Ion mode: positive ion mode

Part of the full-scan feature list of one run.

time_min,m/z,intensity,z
2.53,523.233,1.1e4,3
2.53,392.678,1.0e4,2
2.53,765.369,9.0e3,2
2.53,535.880,3.0e3,-
2.53,402.162,2.9e3,-
2.53,517.908,2.6e3,3
2.53,402.411,2.1e3,-
2.54,392.927,8.4e3,-
2.54,396.872,1.1e4,3
2.54,594.802,2.5e3,-
2.54,301.071,2.3e3,-
2.55,130.158,3.5e3,-
2.56,365.156,4.1e3,-
2.56,195.964,2.2e3,-
2.56,384.234,2.1e3,-
2.57,481.225,3.0e3,2
2.57,229.142,2.3e3,-
2.57,378.158,2.6e3,3
2.58,547.759,4.6e3,2
2.58,154.004,3.0e3,-
2.58,491.751,4.2e3,2
2.59,169.045,4.5e3,-
2.59,256.954,2.8e3,-
2.59,246.170,4.2e3,-
2.59,583.782,2.5e3,-
2.60,236.999,4.4e3,-
2.60,661.060,2.9e3,-
2.60,456.231,2.5e3,-
2.61,827.756,1.2e4,1
2.61,993.505,1.1e4,-
2.61,993.706,1.1e4,-
2.61,834.415,1.0e4,3
2.61,834.580,9.5e3,-
2.61,715.498,7.7e3,-
2.61,993.301,7.5e3,1
2.61,993.904,7.2e3,-
2.61,715.211,5.9e3,-
2.61,994.103,5.3e3,-
2.61,834.911,4.5e3,-
2.61,770.568,4.3e3,3
2.61,660.773,4.3e3,-
2.61,770.735,4.2e3,-
2.61,660.913,4.2e3,-
2.61,660.629,3.7e3,-
2.61,715.787,3.4e3,-
2.61,834.082,3.0e3,-
2.61,621.948,2.7e3,-
2.61,831.749,2.5e3,3
2.61,671.208,2.5e3,-
2.61,578.303,2.5e3,-
2.61,694.929,2.5e3,-
2.61,695.075,2.4e3,-
2.61,679.065,2.4e3,-
2.61,578.559,2.3e3,-
2.61,771.075,2.3e3,-
2.61,195.957,2.2e3,-
2.61,694.788,2.1e3,-
2.61,715.070,2.1e3,-
2.61,782.572,2.1e3,2
2.61,715.356,7.8e3,-
2.61,715.644,5.9e3,-
2.61,621.067,5.2e3,-
2.61,621.828,4.8e3,-
2.61,749.393,2.8e3,3
2.61,578.430,2.6e3,-
2.61,642.624,2.6e3,-
2.61,840.738,2.4e3,-
2.61,679.211,2.2e3,-
2.61,670.920,2.1e3,-
2.61,831.582,2.1e3,3
2.61,642.336,2.0e3,-
2.62,448.187,6.3e3,3
2.62,621.073,5.1e3,-
2.62,621.821,4.3e3,-
2.62,831.911,2.4e3,-
2.62,403.892,4.2e3,-
2.62,605.328,3.7e3,2
2.62,171.098,2.5e3,-
2.62,290.193,2.0e3,-
2.63,574.296,3.3e3,-
2.63,608.313,2.1e3,-
2.63,574.498,5.5e3,-
2.63,383.895,4.9e3,3
2.63,574.694,4.0e3,-
2.63,574.899,3.0e3,-
2.63,241.976,2.7e3,-
2.63,575.339,2.1e3,2
2.64,634.314,4.0e3,3
2.64,476.492,2.9e3,-
2.64,271.916,2.3e3,-
2.64,483.937,6.0e3,3
2.64,363.455,4.9e3,-
2.64,725.397,3.7e3,2
2.65,488.252,1.0e4,-
2.65,325.837,7.4e3,-
2.65,190.089,7.2e3,-
2.65,363.206,6.4e3,2
2.65,476.238,5.4e3,-
2.65,231.907,5.3e3,-
2.65,391.206,4.1e3,-
